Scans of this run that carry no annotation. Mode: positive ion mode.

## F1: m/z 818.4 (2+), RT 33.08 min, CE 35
ions:
  476.4: 177
  477.4: 116
  530.4: 190
  645.4: 217
  658.4: 190
  690.7: 115
  691.6: 208
  745.5: 145
  760.5: 529
  796.8: 175
  799.6: 823
  800.5: 386
  801.1: 364
  808.6: 131
  858.5: 141
  873.6: 321
  953.7: 113
  960.6: 978
  1073.7: 999
  1111.7: 170
  1186.8: 184
  1344.9: 367

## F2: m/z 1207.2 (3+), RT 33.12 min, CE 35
ions:
  836.6: 96
  1036.7: 170
  1045.9: 107
  1096.1: 238
  1096.8: 250
  1146.0: 73
  1189.5: 275
  1190.4: 96
  1254.0: 79
  1361.3: 113
  1362.0: 131
  1418.6: 126
  1429.7: 81
  1446.8: 200
  1447.5: 285
  1481.7: 146
  1490.8: 999
  1537.6: 120
  1545.8: 269
  1546.6: 344
  1554.9: 250
  1611.5: 312

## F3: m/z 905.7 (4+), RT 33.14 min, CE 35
ions:
  448.3: 200
  749.6: 283
  836.6: 565
  856.4: 267
  885.2: 222
  887.6: 410
  888.5: 260
  892.7: 192
  923.0: 436
  952.2: 190
  958.1: 789
  988.1: 211
  1014.8: 273
  1052.5: 999
  1058.4: 184
  1092.1: 395
  1124.0: 906
  1129.9: 206
  1158.9: 433
  1202.4: 214
  1292.9: 251
  1327.4: 366

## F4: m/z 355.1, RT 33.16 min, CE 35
ions:
  267.0: 999
  284.9: 176
  337.1: 62
  339.1: 42

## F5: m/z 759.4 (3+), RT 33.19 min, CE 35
ions:
  361.3: 200
  402.5: 217
  530.5: 267
  601.8: 181
  631.6: 169
  709.1: 153
  715.3: 127
  728.2: 138
  737.4: 193
  741.0: 209
  741.7: 999
  742.5: 579
  747.7: 737
  823.6: 208
  874.3: 318
  929.2: 202
  938.3: 350
  961.6: 161
  987.6: 229
  1042.6: 197
  1051.6: 136
  1052.2: 152

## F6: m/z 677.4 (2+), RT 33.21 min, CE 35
ions:
  461.7: 259
  480.3: 251
  504.8: 130
  517.9: 197
  554.9: 228
  563.9: 840
  575.3: 999
  579.4: 335
  609.9: 472
  613.4: 322
  618.9: 559
  619.7: 135
  627.8: 160
  658.6: 263
  659.6: 429
  668.7: 462
  775.5: 199
  822.5: 184
  874.7: 306
  921.6: 459
  989.7: 319
  1034.7: 479

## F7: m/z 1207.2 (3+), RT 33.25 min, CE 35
ions:
  836.5: 170
  859.9: 179
  917.4: 149
  1036.7: 230
  1045.5: 175
  1096.5: 727
  1189.4: 470
  1190.2: 214
  1254.0: 128
  1362.0: 191
  1419.0: 143
  1447.1: 672
  1448.0: 130
  1465.5: 146
  1481.7: 186
  1490.3: 613
  1491.0: 999
  1536.7: 121
  1537.5: 168
  1546.3: 766
  1554.9: 468
  1611.7: 359

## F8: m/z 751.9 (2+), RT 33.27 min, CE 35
ions:
  642.0: 477
  651.3: 388
  667.2: 228
  702.6: 245
  707.6: 402
  708.6: 441
  713.7: 350
  730.4: 251
  731.4: 269
  733.5: 669
  734.3: 999
  736.3: 225
  738.0: 309
  739.2: 409
  740.1: 222
  741.9: 236
  742.7: 247
  836.4: 609
  892.5: 380
  949.8: 231
  1036.9: 405
  1053.1: 244

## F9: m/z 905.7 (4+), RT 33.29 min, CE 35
ions:
  800.5: 189
  801.8: 188
  836.6: 328
  840.2: 193
  848.9: 335
  856.1: 196
  879.4: 184
  882.8: 185
  887.5: 846
  888.6: 999
  891.4: 400
  892.5: 223
  923.1: 296
  958.1: 631
  1014.7: 193
  1030.9: 199
  1036.7: 214
  1052.5: 666
  1091.9: 208
  1123.8: 730
  1158.9: 372
  1327.5: 377

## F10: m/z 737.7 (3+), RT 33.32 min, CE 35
ions:
  403.3: 756
  516.4: 424
  561.0: 483
  663.5: 696
  711.2: 999
  726.6: 683
  766.7: 590
  774.9: 363
  791.5: 671
  840.3: 381
  848.5: 351
  878.5: 537
  896.8: 826
  905.0: 745
  905.7: 571
  991.6: 435
  997.8: 774
  1024.8: 738
  1033.1: 824
  1033.7: 876
  1091.7: 379
  1120.7: 371

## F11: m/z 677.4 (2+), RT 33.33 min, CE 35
ions:
  335.2: 115
  449.1: 368
  489.7: 140
  507.2: 122
  547.9: 112
  562.5: 193
  563.4: 232
  569.3: 216
  575.9: 181
  579.6: 117
  583.1: 203
  584.3: 191
  632.0: 218
  649.4: 143
  651.0: 111
  658.3: 658
  659.2: 999
  660.4: 392
  667.0: 124
  668.0: 258
  668.8: 110
  874.5: 129

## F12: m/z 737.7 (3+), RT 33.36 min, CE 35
ions:
  403.3: 511
  516.4: 254
  561.1: 390
  663.4: 450
  711.1: 744
  726.4: 597
  766.6: 387
  775.0: 263
  791.5: 456
  839.9: 254
  848.7: 348
  878.5: 377
  896.4: 397
  905.3: 686
  962.2: 386
  989.0: 216
  991.6: 268
  997.9: 568
  1024.6: 383
  1033.4: 999
  1091.6: 270
  1120.7: 259

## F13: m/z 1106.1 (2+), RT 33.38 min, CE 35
ions:
  664.5: 276
  779.4: 430
  878.5: 619
  956.8: 543
  991.6: 519
  1088.6: 286
  1089.5: 263
  1091.6: 999
  1092.7: 261
  1220.7: 599
  1221.7: 215
  1333.8: 889
  1334.8: 416
  1420.8: 180
  1432.8: 603
  1433.9: 293
  1547.8: 748
  1548.9: 495
  1661.0: 245
  1774.9: 256
  1809.0: 314
  1810.0: 225

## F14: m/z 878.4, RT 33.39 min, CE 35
ions:
  480.2: 57
  551.3: 122
  579.4: 53
  650.5: 74
  651.6: 61
  664.5: 105
  692.7: 69
  747.5: 54
  748.5: 59
  749.5: 53
  761.5: 156
  763.6: 86
  765.5: 607
  779.5: 128
  832.7: 70
  833.5: 131
  842.7: 56
  843.6: 175
  850.5: 632
  859.9: 93
  860.6: 785
  861.5: 999

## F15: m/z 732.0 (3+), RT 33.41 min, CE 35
ions:
  403.3: 504
  516.4: 364
  560.9: 420
  659.0: 386
  663.5: 952
  664.6: 414
  702.1: 650
  720.7: 505
  766.5: 840
  767.1: 369
  791.5: 408
  840.0: 538
  878.6: 999
  896.7: 862
  988.9: 476
  991.7: 469
  1024.4: 623
  1025.2: 358
  1033.6: 358
  1074.7: 669
  1120.7: 357
  1203.8: 369

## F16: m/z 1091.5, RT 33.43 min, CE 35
ions:
  403.3: 224
  516.3: 155
  557.4: 138
  663.5: 165
  672.4: 188
  774.5: 142
  791.6: 169
  798.5: 111
  839.4: 113
  840.4: 239
  856.8: 130
  857.6: 350
  874.5: 228
  910.7: 179
  911.5: 309
  920.8: 108
  927.5: 140
  928.5: 411
  945.4: 203
  1056.6: 120
  1073.9: 271
  1074.7: 999

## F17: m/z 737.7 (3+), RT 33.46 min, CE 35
ions:
  403.3: 523
  516.4: 281
  561.0: 387
  663.4: 479
  710.9: 498
  711.6: 275
  726.5: 581
  766.7: 526
  774.9: 281
  791.5: 420
  848.7: 371
  878.6: 398
  896.8: 429
  905.3: 892
  962.3: 342
  989.0: 285
  991.6: 268
  997.9: 534
  1024.5: 321
  1033.3: 999
  1091.6: 284
  1120.7: 295

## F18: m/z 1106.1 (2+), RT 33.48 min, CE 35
ions:
  664.5: 342
  779.5: 417
  878.6: 614
  956.6: 311
  957.2: 239
  991.6: 517
  1088.9: 503
  1091.7: 999
  1092.7: 343
  1220.7: 522
  1221.8: 224
  1333.8: 963
  1334.9: 315
  1420.8: 197
  1432.8: 699
  1433.9: 263
  1547.9: 754
  1548.9: 584
  1660.9: 220
  1775.0: 179
  1809.0: 292
  1810.1: 199

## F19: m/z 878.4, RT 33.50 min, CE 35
ions:
  480.3: 53
  551.4: 120
  579.4: 70
  650.5: 81
  651.5: 53
  664.4: 126
  666.3: 69
  692.6: 79
  747.4: 64
  748.5: 58
  749.5: 65
  761.6: 135
  762.5: 56
  763.5: 80
  765.4: 600
  779.5: 127
  832.8: 68
  833.6: 168
  843.6: 179
  850.6: 627
  860.6: 897
  861.6: 999

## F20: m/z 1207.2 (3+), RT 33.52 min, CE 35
ions:
  836.6: 180
  859.9: 156
  917.3: 133
  1036.8: 232
  1096.5: 686
  1189.2: 223
  1190.0: 405
  1254.0: 189
  1361.6: 271
  1418.5: 162
  1446.8: 274
  1447.5: 455
  1481.8: 188
  1490.3: 427
  1491.0: 999
  1537.5: 138
  1545.8: 437
  1546.6: 475
  1554.3: 177
  1555.0: 280
  1610.9: 188
  1611.6: 295

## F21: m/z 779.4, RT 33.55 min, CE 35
ions:
  437.3: 122
  480.3: 241
  534.4: 126
  551.3: 318
  591.3: 68
  619.4: 57
  636.4: 60
  646.5: 80
  647.4: 114
  648.4: 95
  649.4: 76
  664.5: 370
  666.5: 439
  707.5: 59
  733.7: 70
  734.5: 160
  743.5: 63
  744.5: 230
  751.4: 430
  760.9: 100
  761.6: 915
  762.5: 999

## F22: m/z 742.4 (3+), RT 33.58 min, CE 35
ions:
  417.3: 600
  530.4: 541
  553.6: 238
  561.0: 381
  677.5: 874
  702.6: 239
  711.2: 999
  731.1: 756
  766.4: 577
  774.9: 251
  805.5: 691
  839.9: 357
  848.8: 461
  878.6: 420
  896.4: 351
  905.3: 526
  991.7: 379
  1024.5: 329
  1033.4: 734
  1088.6: 253
  1105.7: 331
  1120.7: 435

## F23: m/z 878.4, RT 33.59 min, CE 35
ions:
  480.3: 58
  551.3: 119
  579.6: 51
  650.5: 74
  651.5: 60
  664.4: 126
  666.5: 67
  692.5: 96
  747.6: 68
  748.5: 58
  749.6: 65
  761.5: 150
  762.5: 57
  763.5: 81
  765.4: 609
  779.5: 155
  832.7: 69
  833.5: 164
  843.5: 180
  850.5: 619
  860.6: 886
  861.5: 999

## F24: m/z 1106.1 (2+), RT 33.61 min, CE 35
ions:
  664.5: 261
  779.5: 350
  878.6: 439
  956.8: 522
  991.5: 478
  1087.8: 345
  1088.8: 999
  1089.7: 298
  1091.7: 889
  1092.7: 241
  1220.7: 529
  1221.8: 211
  1333.8: 796
  1334.8: 387
  1432.9: 596
  1433.9: 265
  1547.9: 561
  1548.9: 553
  1660.9: 191
  1775.0: 228
  1809.0: 218
  1810.0: 178

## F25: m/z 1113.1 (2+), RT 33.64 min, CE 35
ions:
  664.4: 292
  779.5: 310
  805.6: 150
  878.6: 521
  963.5: 353
  964.2: 209
  991.6: 420
  1048.8: 182
  1088.7: 211
  1096.0: 563
  1096.8: 163
  1234.7: 615
  1235.9: 266
  1347.8: 999
  1348.9: 442
  1446.8: 547
  1447.9: 257
  1561.9: 704
  1563.0: 434
  1675.1: 194
  1676.0: 149
  1789.1: 214

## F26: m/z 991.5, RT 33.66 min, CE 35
ions:
  551.4: 89
  664.4: 124
  692.5: 93
  761.5: 67
  763.6: 70
  777.5: 120
  779.5: 72
  805.6: 100
  850.5: 65
  860.6: 161
  861.5: 95
  862.5: 104
  875.6: 65
  876.7: 126
  878.6: 999
  892.5: 216
  946.7: 169
  956.6: 188
  963.5: 673
  972.8: 84
  973.6: 850
  974.6: 836

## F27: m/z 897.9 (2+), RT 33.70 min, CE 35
ions:
  447.3: 208
  633.4: 122
  690.6: 374
  759.6: 52
  774.4: 77
  777.5: 999
  869.4: 80
  870.9: 31
  872.6: 69
  880.2: 271
  884.1: 35
  887.4: 62
  982.5: 51
  1000.5: 409
  1003.7: 130
  1018.5: 171
  1069.5: 40
  1087.6: 116
  1105.7: 62
  1144.5: 51
  1330.6: 155
  1348.6: 109

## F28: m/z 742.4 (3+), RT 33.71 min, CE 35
ions:
  417.4: 573
  530.4: 580
  561.0: 378
  646.5: 249
  677.5: 842
  702.3: 337
  711.1: 999
  731.3: 637
  766.7: 716
  774.9: 307
  805.6: 691
  840.3: 356
  848.5: 307
  878.5: 441
  896.8: 470
  905.3: 632
  991.7: 385
  1024.6: 345
  1033.4: 764
  1088.7: 291
  1105.6: 318
  1120.7: 373

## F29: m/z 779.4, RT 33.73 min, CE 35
ions:
  447.3: 96
  448.3: 101
  480.2: 91
  551.3: 165
  586.4: 71
  587.4: 94
  634.5: 180
  647.5: 55
  664.6: 147
  666.4: 225
  716.5: 97
  717.5: 89
  733.8: 74
  734.6: 133
  742.5: 116
  743.5: 156
  744.5: 128
  748.5: 53
  751.6: 169
  760.5: 662
  761.5: 999
  762.5: 619

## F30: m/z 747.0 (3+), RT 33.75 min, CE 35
ions:
  403.3: 348
  453.9: 259
  516.4: 282
  574.9: 334
  603.6: 290
  661.0: 320
  673.5: 332
  711.2: 262
  725.2: 494
  728.5: 316
  729.4: 975
  730.5: 316
  735.8: 409
  737.7: 282
  789.2: 406
  791.6: 298
  862.4: 551
  919.3: 692
  1011.7: 291
  1047.4: 999
  1048.1: 252
  1091.8: 284

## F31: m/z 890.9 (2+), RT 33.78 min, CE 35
ions:
  447.4: 226
  633.5: 178
  676.5: 117
  690.5: 461
  691.5: 116
  759.6: 70
  760.6: 68
  763.5: 300
  776.7: 70
  777.6: 305
  778.6: 152
  828.6: 94
  829.6: 92
  846.7: 77
  854.8: 203
  855.6: 178
  872.2: 269
  872.9: 999
  873.7: 636
  874.7: 147
  876.7: 109
  1000.5: 159

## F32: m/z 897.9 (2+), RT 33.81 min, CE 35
ions:
  447.3: 188
  633.5: 114
  690.5: 373
  759.5: 48
  774.2: 90
  777.6: 999
  869.5: 59
  872.5: 59
  873.5: 47
  880.0: 171
  880.6: 78
  887.4: 44
  982.5: 57
  1000.5: 393
  1003.7: 109
  1018.5: 168
  1069.5: 47
  1087.6: 116
  1105.6: 60
  1144.5: 52
  1330.6: 145
  1348.6: 105

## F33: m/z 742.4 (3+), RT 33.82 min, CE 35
ions:
  417.4: 524
  530.4: 495
  561.0: 407
  677.6: 735
  702.2: 284
  711.1: 999
  725.2: 318
  730.7: 414
  731.4: 376
  766.7: 706
  775.2: 316
  805.5: 555
  848.8: 296
  878.5: 482
  896.6: 439
  905.3: 432
  991.6: 326
  1024.8: 392
  1033.0: 324
  1033.6: 472
  1105.7: 348
  1120.7: 369

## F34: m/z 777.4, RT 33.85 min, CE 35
ions:
  276.2: 94
  390.4: 72
  447.4: 259
  568.4: 57
  585.3: 71
  586.4: 124
  603.3: 57
  630.4: 43
  633.4: 325
  642.4: 44
  690.4: 69
  698.6: 52
  715.4: 129
  716.5: 86
  724.5: 43
  732.8: 43
  733.5: 111
  741.4: 148
  742.5: 175
  747.5: 92
  759.5: 999
  760.5: 682

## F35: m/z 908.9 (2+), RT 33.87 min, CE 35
ions:
  799.6: 153
  830.9: 185
  835.8: 166
  859.8: 165
  864.9: 170
  869.3: 227
  873.7: 152
  876.6: 156
  878.0: 480
  878.7: 441
  886.1: 324
  886.9: 799
  887.6: 455
  890.4: 561
  891.4: 999
  892.2: 202
  894.0: 199
  894.9: 534
  895.6: 321
  900.3: 566
  1541.8: 180
  1615.0: 150

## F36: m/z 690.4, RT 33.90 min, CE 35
ions:
  276.2: 135
  390.2: 109
  446.7: 78
  447.4: 329
  471.3: 70
  498.4: 93
  499.4: 61
  516.4: 55
  599.7: 57
  611.5: 77
  628.4: 150
  629.5: 76
  632.1: 82
  633.5: 101
  637.5: 87
  646.5: 134
  654.6: 239
  655.5: 606
  671.5: 431
  672.5: 999
  673.5: 565
  680.7: 70

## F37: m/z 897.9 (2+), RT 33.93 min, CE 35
ions:
  447.4: 197
  633.4: 124
  690.5: 363
  759.5: 46
  774.4: 78
  777.6: 999
  869.4: 67
  871.4: 44
  872.6: 66
  880.3: 259
  884.1: 42
  887.5: 42
  982.5: 71
  1000.5: 439
  1003.7: 128
  1018.5: 159
  1069.4: 49
  1087.5: 114
  1105.6: 63
  1144.6: 47
  1330.7: 145
  1348.6: 105

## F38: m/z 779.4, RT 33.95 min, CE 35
ions:
  437.3: 95
  448.3: 73
  480.4: 143
  534.4: 121
  551.4: 233
  591.4: 66
  634.6: 77
  647.4: 122
  648.4: 81
  649.3: 63
  664.4: 316
  666.3: 384
  716.4: 84
  733.7: 89
  734.5: 142
  742.5: 61
  743.6: 138
  744.5: 159
  751.6: 315
  760.7: 512
  761.6: 904
  762.5: 999

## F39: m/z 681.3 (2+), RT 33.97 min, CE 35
ions:
  330.1: 247
  471.4: 269
  534.4: 280
  547.7: 439
  548.6: 244
  569.4: 239
  633.6: 265
  637.6: 444
  638.6: 266
  644.9: 314
  648.4: 310
  659.6: 241
  662.8: 799
  663.5: 998
  664.4: 999
  665.5: 407
  668.3: 482
  672.2: 583
  791.5: 314
  836.1: 281
  864.6: 449
  874.9: 329

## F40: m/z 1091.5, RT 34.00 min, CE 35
ions:
  403.5: 145
  516.3: 164
  557.4: 138
  663.4: 179
  672.4: 191
  774.6: 184
  791.4: 154
  839.8: 220
  840.5: 291
  857.6: 284
  874.6: 179
  878.5: 186
  900.4: 145
  910.4: 167
  911.3: 282
  927.5: 177
  928.5: 418
  945.7: 213
  976.5: 260
  1072.7: 253
  1073.8: 584
  1074.7: 999

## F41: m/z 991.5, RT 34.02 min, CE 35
ions:
  551.5: 125
  664.4: 130
  692.4: 113
  763.5: 119
  764.5: 97
  777.5: 166
  805.5: 115
  854.4: 84
  860.5: 167
  861.5: 125
  862.5: 99
  876.6: 129
  877.9: 132
  878.6: 931
  892.6: 191
  945.7: 95
  946.7: 244
  956.7: 165
  963.6: 739
  972.7: 147
  973.6: 984
  974.7: 999

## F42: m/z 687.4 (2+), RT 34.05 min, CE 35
ions:
  344.1: 45
  347.4: 51
  362.2: 107
  506.9: 110
  560.4: 70
  571.4: 41
  572.3: 62
  586.9: 65
  667.4: 79
  668.4: 64
  669.4: 183
  670.4: 31
  677.6: 40
  796.5: 35
  800.6: 70
  801.5: 85
  802.5: 125
  915.7: 34
  1012.7: 999
  1027.5: 43
  1122.6: 36
  1140.5: 60

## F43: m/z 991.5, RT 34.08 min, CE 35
ions:
  551.4: 93
  664.5: 114
  692.5: 120
  763.5: 84
  765.4: 94
  777.6: 94
  805.6: 122
  850.5: 74
  859.9: 74
  860.6: 187
  861.5: 92
  862.7: 143
  876.6: 114
  878.4: 979
  892.6: 221
  946.6: 191
  955.6: 84
  956.6: 164
  963.7: 700
  973.0: 343
  973.7: 829
  974.7: 999

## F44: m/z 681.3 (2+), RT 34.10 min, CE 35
ions:
  548.1: 545
  571.1: 264
  592.5: 180
  637.4: 339
  645.1: 200
  648.8: 220
  662.4: 312
  663.2: 999
  664.4: 498
  665.7: 269
  669.9: 279
  670.9: 294
  672.0: 441
  774.0: 280
  790.4: 259
  791.7: 219
  798.2: 178
  813.0: 215
  835.8: 320
  836.6: 190
  841.4: 172
  874.9: 202

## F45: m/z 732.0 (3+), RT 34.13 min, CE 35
ions:
  403.3: 309
  404.3: 342
  516.4: 358
  560.8: 337
  659.0: 284
  663.5: 722
  664.5: 320
  699.3: 296
  701.8: 360
  713.5: 640
  714.4: 999
  715.3: 568
  720.8: 361
  766.3: 903
  767.1: 377
  839.9: 405
  878.6: 793
  896.4: 364
  931.6: 287
  991.6: 458
  1024.9: 630
  1074.6: 386

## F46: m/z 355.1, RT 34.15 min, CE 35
ions:
  267.0: 999
  285.0: 146
  337.1: 64
  339.1: 36

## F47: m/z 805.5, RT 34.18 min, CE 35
ions:
  261.1: 119
  272.2: 48
  300.1: 41
  359.3: 45
  399.2: 41
  429.4: 37
  447.2: 780
  473.3: 45
  517.2: 53
  532.3: 425
  545.5: 157
  546.3: 64
  560.3: 999
  631.5: 251
  641.4: 41
  659.4: 643
  677.3: 48
  708.5: 37
  718.5: 39
  786.6: 69
  787.6: 371
  788.6: 409

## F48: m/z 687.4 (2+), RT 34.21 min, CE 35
ions:
  234.2: 37
  344.1: 34
  347.3: 36
  362.2: 64
  507.0: 87
  554.3: 45
  560.5: 77
  572.4: 54
  587.0: 69
  615.2: 37
  667.4: 85
  668.5: 76
  669.5: 172
  670.3: 37
  678.4: 83
  800.5: 61
  801.5: 68
  802.7: 149
  814.5: 34
  915.6: 34
  1012.7: 999
  1140.7: 56

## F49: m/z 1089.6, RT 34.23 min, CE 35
ions:
  447.3: 185
  532.4: 101
  545.4: 76
  560.3: 228
  601.3: 59
  659.4: 210
  686.5: 60
  714.5: 205
  731.4: 97
  799.5: 49
  805.6: 999
  813.4: 100
  816.7: 82
  827.5: 141
  844.6: 87
  926.5: 148
  943.6: 73
  975.5: 48
  1054.7: 43
  1070.5: 52
  1071.5: 169
  1072.7: 674

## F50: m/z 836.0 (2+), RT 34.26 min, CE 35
ions:
  389.3: 300
  589.5: 124
  595.4: 127
  663.4: 98
  708.5: 274
  723.1: 151
  725.4: 160
  765.6: 108
  811.1: 97
  817.7: 233
  818.6: 368
  889.5: 250
  890.6: 101
  946.7: 999
  947.7: 291
  1059.7: 289
  1231.8: 540
  1232.8: 241
  1265.7: 158
  1282.6: 141
  1283.7: 149
  1330.8: 102

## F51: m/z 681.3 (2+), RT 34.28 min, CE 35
ions:
  548.1: 584
  595.5: 395
  627.3: 286
  636.7: 421
  641.8: 283
  645.2: 462
  649.3: 690
  658.5: 289
  662.6: 999
  663.6: 929
  664.3: 522
  667.9: 404
  670.7: 468
  671.8: 971
  790.4: 389
  812.8: 445
  836.1: 338
  836.7: 405
  846.5: 376
  869.2: 411
  874.8: 602
  1094.7: 359

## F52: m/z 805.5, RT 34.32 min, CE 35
ions:
  261.1: 109
  272.2: 51
  300.2: 54
  359.3: 51
  402.2: 38
  447.2: 753
  473.5: 37
  517.3: 36
  532.3: 353
  545.5: 158
  546.4: 62
  557.4: 64
  560.3: 999
  631.5: 241
  641.4: 38
  659.4: 630
  677.5: 53
  718.5: 41
  770.5: 53
  786.6: 110
  787.7: 513
  788.6: 549

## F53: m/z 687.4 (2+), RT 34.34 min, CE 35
ions:
  234.2: 33
  344.1: 44
  347.4: 38
  362.2: 84
  506.9: 66
  560.4: 86
  572.3: 89
  587.0: 97
  628.9: 36
  667.4: 68
  668.5: 58
  669.5: 181
  677.6: 32
  678.5: 52
  800.6: 43
  801.6: 56
  802.7: 127
  814.4: 36
  915.7: 32
  1012.6: 999
  1027.6: 34
  1140.6: 64

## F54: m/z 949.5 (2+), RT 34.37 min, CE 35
ions:
  458.3: 841
  545.4: 999
  658.5: 148
  713.2: 178
  745.5: 950
  753.5: 258
  771.5: 227
  779.2: 195
  858.6: 156
  931.7: 762
  1127.8: 920
  1128.9: 193
  1135.7: 251
  1153.7: 369
  1214.8: 706
  1335.8: 286
  1342.8: 216
  1353.7: 362
  1422.7: 213
  1440.8: 457
  1442.0: 167
  1443.9: 248

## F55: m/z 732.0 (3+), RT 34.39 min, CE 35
ions:
  404.5: 282
  663.5: 715
  683.2: 300
  687.5: 372
  696.5: 241
  702.0: 573
  708.4: 409
  711.4: 290
  713.1: 700
  713.8: 806
  714.6: 999
  715.5: 386
  719.6: 320
  721.4: 245
  722.5: 469
  723.4: 299
  766.5: 820
  840.0: 449
  878.5: 474
  896.2: 236
  989.0: 335
  1074.8: 236

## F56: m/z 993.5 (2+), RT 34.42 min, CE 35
ions:
  622.4: 45
  640.3: 49
  751.6: 37
  769.4: 226
  770.5: 48
  787.5: 249
  788.6: 57
  821.6: 41
  880.5: 58
  922.8: 182
  965.7: 55
  966.8: 36
  975.5: 144
  976.6: 142
  1199.7: 999
  1200.8: 346
  1346.8: 265
  1347.8: 99
  1560.9: 47
  1562.0: 34

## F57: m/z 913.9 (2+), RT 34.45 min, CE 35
ions:
  447.3: 205
  633.4: 115
  690.4: 354
  691.5: 81
  777.5: 999
  778.5: 264
  806.4: 70
  809.4: 76
  887.4: 62
  890.6: 264
  891.7: 146
  896.5: 377
  1003.7: 112
  1014.5: 56
  1032.5: 333
  1033.6: 108
  1050.5: 152
  1051.5: 54
  1119.5: 127
  1362.6: 108
  1363.6: 60
  1380.8: 94

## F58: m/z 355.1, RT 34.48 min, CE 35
ions:
  267.0: 999
  284.9: 173
  337.1: 62
  339.1: 41

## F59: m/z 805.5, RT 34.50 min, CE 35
ions:
  261.1: 103
  359.3: 44
  447.3: 645
  532.3: 397
  545.4: 127
  546.5: 67
  557.4: 101
  560.3: 827
  631.4: 186
  644.0: 36
  659.4: 478
  677.2: 39
  690.8: 40
  744.8: 38
  769.5: 49
  770.5: 97
  783.3: 51
  786.8: 186
  787.6: 661
  788.6: 999
  790.2: 39
  793.1: 44

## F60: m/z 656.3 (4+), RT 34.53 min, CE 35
ions:
  258.1: 221
  286.1: 141
  612.3: 190
  624.7: 189
  628.7: 157
  637.5: 113
  638.3: 691
  639.3: 377
  643.9: 135
  644.6: 136
  647.3: 383
  679.2: 212
  684.7: 319
  722.6: 147
  741.6: 139
  774.3: 150
  780.0: 999
  780.6: 174
  781.5: 132
  884.2: 246
  940.8: 188
  1026.7: 559

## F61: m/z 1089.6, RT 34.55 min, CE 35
ions:
  403.3: 131
  516.4: 155
  663.4: 186
  671.3: 141
  769.6: 122
  774.3: 190
  786.6: 119
  805.5: 200
  806.6: 531
  807.7: 156
  840.5: 164
  857.5: 259
  874.7: 249
  911.5: 196
  927.7: 188
  928.6: 380
  945.7: 196
  976.7: 131
  1056.6: 120
  1072.5: 293
  1073.6: 955
  1074.7: 999

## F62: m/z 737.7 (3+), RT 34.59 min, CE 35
ions:
  403.2: 552
  516.4: 275
  561.0: 435
  663.5: 545
  702.4: 299
  711.2: 656
  726.5: 614
  766.7: 651
  791.5: 545
  840.3: 279
  878.5: 478
  896.5: 432
  905.3: 999
  989.4: 358
  991.6: 295
  997.6: 367
  1024.5: 446
  1033.0: 539
  1033.7: 597
  1074.5: 242
  1091.7: 304
  1120.7: 316

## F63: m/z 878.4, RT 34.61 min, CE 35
ions:
  480.4: 57
  551.4: 102
  579.3: 69
  650.4: 84
  664.4: 118
  666.5: 72
  692.5: 74
  748.4: 57
  749.3: 70
  761.5: 166
  763.6: 104
  764.7: 81
  765.6: 554
  779.4: 163
  832.5: 89
  833.6: 193
  842.6: 92
  843.6: 158
  850.6: 640
  860.0: 180
  860.6: 837
  861.6: 999

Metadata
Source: Homo sapiens
Instrument: Thermo LTQ XL
Material: sweat
Fraction: gel slice H
Treatment: exercise on treadmill
Method: gel loaded with 2ug_Protein
Sample: chromatography: Reversed phase; Easy-Spray PepMap 50µm x 150µm, 100Å, 2µm
Title: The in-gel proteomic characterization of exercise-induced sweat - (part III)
